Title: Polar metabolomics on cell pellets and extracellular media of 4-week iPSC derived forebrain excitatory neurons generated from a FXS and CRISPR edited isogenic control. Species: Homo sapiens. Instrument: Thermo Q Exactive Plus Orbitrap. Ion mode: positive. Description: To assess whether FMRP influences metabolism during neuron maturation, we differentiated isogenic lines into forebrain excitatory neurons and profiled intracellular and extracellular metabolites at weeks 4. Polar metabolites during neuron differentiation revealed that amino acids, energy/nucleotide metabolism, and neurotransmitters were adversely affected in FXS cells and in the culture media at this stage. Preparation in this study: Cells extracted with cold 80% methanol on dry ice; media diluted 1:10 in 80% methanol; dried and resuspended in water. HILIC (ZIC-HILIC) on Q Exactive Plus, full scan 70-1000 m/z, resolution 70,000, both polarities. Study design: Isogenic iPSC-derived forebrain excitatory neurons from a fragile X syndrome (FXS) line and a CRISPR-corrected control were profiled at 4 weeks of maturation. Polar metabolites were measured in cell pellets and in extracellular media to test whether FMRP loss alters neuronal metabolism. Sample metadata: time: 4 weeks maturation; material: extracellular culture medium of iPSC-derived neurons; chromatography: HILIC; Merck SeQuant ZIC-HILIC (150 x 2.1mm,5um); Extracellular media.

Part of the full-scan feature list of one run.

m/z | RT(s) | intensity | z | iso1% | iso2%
148.043 | 421 | 1.8e5 | - | - | -
213.123 | 421 | 1.4e5 | - | - | -
138.092 | 421 | 1.1e5 | - | - | -
186.124 | 421 | 1.0e5 | - | - | -
97.992 | 421 | 1.0e5 | - | - | -
124.041 | 421 | 8.8e4 | - | - | -
122.007 | 421 | 8.1e4 | - | - | -
181.097 | 421 | 7.4e4 | - | - | -
708.510 | 421 | 6.5e4 | - | - | -
121.084 | 421 | 5.9e4 | - | - | -
140.071 | 421 | 5.9e4 | - | - | -
185.165 | 421 | 5.9e4 | - | - | -
201.160 | 421 | 5.8e4 | - | - | -
165.077 | 421 | 5.1e4 | - | - | -
102.092 | 422 | 4.5e5 | - | - | -
103.039 | 422 | 1.9e5 | - | - | -
149.071 | 422 | 1.4e5 | - | - | -
207.107 | 422 | 1.4e5 | - | - | -
105.045 | 422 | 1.3e5 | - | - | -
169.097 | 422 | 1.1e5 | - | - | -
128.144 | 422 | 8.6e4 | - | - | -
165.113 | 422 | 7.6e4 | - | - | -
186.944 | 422 | 6.6e4 | - | - | -
286.311 | 422 | 6.0e4 | - | - | -
117.139 | 422 | 5.7e4 | - | - | -
290.269 | 422 | 4.9e4 | - | - | -
78.956 | 422 | 4.8e4 | - | - | -
123.079 | 422 | 4.5e4 | - | - | -
163.110 | 424 | 6.4e5 | - | - | -
112.087 | 424 | 5.9e5 | - | - | -
139.018 | 424 | 5.4e5 | - | - | -
75.100 | 424 | 4.2e5 | - | - | -
315.048 | 424 | 1.2e5 | - | - | -
160.133 | 424 | 1.1e5 | - | - | -
168.946 | 424 | 9.8e4 | - | - | -
187.108 | 424 | 9.5e4 | - | - | -
316.046 | 424 | 9.5e4 | - | - | -
284.048 | 424 | 9.0e4 | - | - | -
181.009 | 424 | 8.1e4 | - | - | -
184.133 | 424 | 7.7e4 | - | - | -
137.984 | 424 | 7.5e4 | - | - | -
142.061 | 424 | 6.8e4 | - | - | -
146.118 | 425 | 4.5e5 | - | - | -
416.373 | 425 | 2.5e5 | - | - | -
173.092 | 425 | 1.8e5 | - | - | -
137.082 | 425 | 1.8e5 | - | - | -
114.128 | 425 | 1.4e5 | - | - | -
122.097 | 425 | 9.2e4 | - | - | -
119.086 | 425 | 8.4e4 | - | - | -
124.076 | 425 | 8.0e4 | - | - | -
150.055 | 425 | 7.5e4 | - | - | -
206.067 | 425 | 7.1e4 | - | - | -
120.973 | 425 | 6.9e4 | - | - | -
144.077 | 425 | 6.5e4 | - | - | -
436.342 | 425 | 6.0e4 | - | - | -
144.928 | 427 | 3.3e5 | - | - | -
146.980 | 427 | 1.9e5 | - | - | -
180.045 | 427 | 1.0e5 | - | - | -
221.074 | 427 | 7.5e4 | - | - | -
228.171 | 427 | 5.6e4 | - | - | -
203.053 | 427 | 4.6e4 | - | - | -
89.108 | 428 | 3.3e5 | - | - | -
148.087 | 428 | 1.3e5 | - | - | -
125.091 | 428 | 7.5e4 | - | - | -
168.066 | 428 | 6.1e4 | - | - | -
220.119 | 428 | 5.9e4 | - | - | -
197.129 | 428 | 5.3e4 | - | - | -
75.094 | 428 | 4.1e4 | - | - | -
164.067 | 430 | 5.8e5 | 1 | 11 | 17
283.122 | 430 | 1.6e5 | - | - | -
244.129 | 430 | 1.1e5 | - | - | -
180.113 | 430 | 6.3e4 | - | - | -
237.164 | 430 | 5.9e4 | - | - | -
155.107 | 430 | 5.7e4 | - | - | -
141.051 | 430 | 5.0e4 | - | - | -
167.118 | 430 | 4.7e4 | - | - | -
98.072 | 431 | 6.9e5 | - | - | -
188.035 | 431 | 3.3e5 | - | - | -
326.090 | 431 | 9.5e4 | - | - | -
247.129 | 431 | 9.3e4 | - | - | -
121.076 | 431 | 9.0e4 | - | - | -
175.108 | 431 | 7.9e4 | - | - | -
181.108 | 431 | 6.8e4 | - | - | -
161.082 | 431 | 5.4e4 | - | - | -
210.017 | 432 | 2.1e5 | - | - | -
149.027 | 432 | 2.0e5 | - | - | -
110.060 | 432 | 1.2e5 | - | - | -
139.098 | 432 | 7.5e4 | - | - | -
337.179 | 432 | 5.0e4 | - | - | -
358.233 | 432 | 3.7e4 | - | - | -
284.197 | 434 | 2.1e5 | - | - | -
252.144 | 434 | 1.9e5 | - | - | -
428.275 | 434 | 1.6e5 | - | - | -
116.144 | 434 | 1.6e5 | - | - | -
237.196 | 434 | 9.7e4 | - | - | -
147.022 | 434 | 8.6e4 | - | - | -
122.060 | 434 | 5.5e4 | - | - | -
165.114 | 434 | 5.3e4 | - | - | -
334.140 | 434 | 5.2e4 | - | - | -
189.114 | 434 | 4.5e4 | - | - | -
114.075 | 434 | 4.2e4 | - | - | -
277.090 | 434 | 4.1e4 | - | - | -
257.153 | 435 | 1.1e5 | - | - | -
164.093 | 435 | 9.3e4 | - | - | -
220.064 | 435 | 9.0e4 | - | - | -
138.907 | 435 | 6.9e4 | - | - | -
240.143 | 435 | 6.1e4 | - | - | -
152.107 | 435 | 5.5e4 | - | - | -
136.112 | 435 | 4.5e4 | - | - | -
115.070 | 435 | 3.9e4 | - | - | -
180.139 | 435 | 3.6e4 | - | - | -
284.164 | 437 | 1.1e5 | - | - | -
223.169 | 437 | 5.6e4 | - | - | -
185.165 | 437 | 5.0e4 | - | - | -
309.227 | 437 | 4.5e4 | - | - | -
183.149 | 437 | 3.4e4 | - | - | -
178.123 | 438 | 3.9e5 | - | - | -
259.092 | 438 | 2.6e5 | - | - | -
292.036 | 438 | 1.3e5 | - | - | -
277.083 | 438 | 1.2e5 | - | - | -
127.050 | 438 | 8.6e4 | - | - | -
299.065 | 438 | 6.7e4 | - | - | -
192.102 | 438 | 5.5e4 | - | - | -
286.958 | 438 | 4.6e4 | - | - | -
316.100 | 440 | 1.4e5 | - | - | -
222.098 | 440 | 1.3e5 | - | - | -
146.060 | 440 | 7.8e4 | - | - | -
338.082 | 440 | 7.5e4 | - | - | -
172.170 | 440 | 6.9e4 | - | - | -
94.046 | 440 | 6.1e4 | - | - | -
198.965 | 440 | 5.4e4 | - | - | -
173.165 | 440 | 4.9e4 | - | - | -
164.107 | 440 | 3.2e4 | - | - | -
74.061 | 441 | 5.6e5 | - | - | -
282.118 | 441 | 1.7e5 | - | - | -
247.093 | 441 | 6.9e4 | - | - | -
189.123 | 441 | 5.5e4 | - | - | -
203.103 | 441 | 5.2e4 | - | - | -
141.007 | 441 | 5.0e4 | - | - | -
158.981 | 441 | 5.0e4 | - | - | -
144.081 | 441 | 3.9e4 | - | - | -
248.113 | 442 | 2.6e5 | - | - | -
214.099 | 442 | 2.0e5 | 1 | 23 | -
230.102 | 442 | 1.9e5 | - | - | -
258.097 | 442 | 1.2e5 | - | - | -
233.028 | 442 | 6.7e4 | - | - | -
308.134 | 442 | 6.4e4 | - | - | -
410.095 | 442 | 6.1e4 | - | - | -
196.007 | 442 | 5.9e4 | - | - | -
110.097 | 442 | 5.8e4 | - | - | -
137.046 | 442 | 5.1e4 | - | - | -
174.076 | 442 | 4.7e4 | - | - | -
212.106 | 444 | 1.5e5 | - | - | -
212.104 | 444 | 1.4e5 | - | - | -
215.094 | 444 | 9.0e4 | - | - | -
442.059 | 444 | 8.7e4 | - | - | -
99.045 | 444 | 7.2e4 | - | - | -
87.045 | 444 | 7.1e4 | - | - | -
113.046 | 444 | 5.7e4 | - | - | -
168.102 | 444 | 5.6e4 | - | - | -
142.142 | 444 | 4.0e4 | - | - | -
713.067 | 445 | 6.5e5 | - | - | -
715.064 | 445 | 5.2e5 | - | - | -
711.070 | 445 | 5.0e5 | - | - | -
338.050 | 445 | 3.5e5 | - | - | -
717.061 | 445 | 2.9e5 | - | - | -
709.073 | 445 | 2.9e5 | - | - | -
340.047 | 445 | 2.7e5 | - | - | -
446.054 | 445 | 2.5e5 | - | - | -
499.057 | 445 | 2.2e5 | - | - | -
444.057 | 445 | 2.1e5 | - | - | -
111.044 | 445 | 1.9e5 | - | - | -
448.051 | 445 | 1.7e5 | - | - | -
336.053 | 445 | 1.7e5 | - | - | -
501.054 | 445 | 1.5e5 | - | - | -
179.041 | 445 | 1.5e5 | - | - | -
497.060 | 445 | 1.4e5 | - | - | -
285.047 | 445 | 1.4e5 | - | - | -
391.053 | 445 | 1.3e5 | - | - | -
719.058 | 445 | 1.2e5 | - | - | -
283.050 | 445 | 9.6e4 | - | - | -
342.044 | 445 | 9.2e4 | - | - | -
707.075 | 445 | 6.5e4 | - | - | -
192.087 | 445 | 4.9e4 | - | - | -
114.055 | 447 | 6.6e5 | 1 | 8 | -
183.086 | 447 | 5.4e5 | - | - | -
165.076 | 447 | 4.3e5 | - | - | -
129.055 | 447 | 3.3e5 | - | - | -
147.065 | 447 | 3.1e5 | - | - | -
198.011 | 447 | 2.0e5 | - | - | -
390.178 | 447 | 1.7e5 | - | - | -
83.050 | 447 | 1.5e5 | - | - | -
177.044 | 447 | 1.5e5 | - | - | -
156.984 | 447 | 1.4e5 | - | - | -
393.051 | 447 | 1.2e5 | - | - | -
303.090 | 447 | 1.1e5 | - | - | -
287.044 | 447 | 1.1e5 | - | - | -
382.064 | 447 | 9.0e4 | - | - | -
188.092 | 447 | 8.9e4 | - | - | -
503.051 | 447 | 8.8e4 | - | - | -
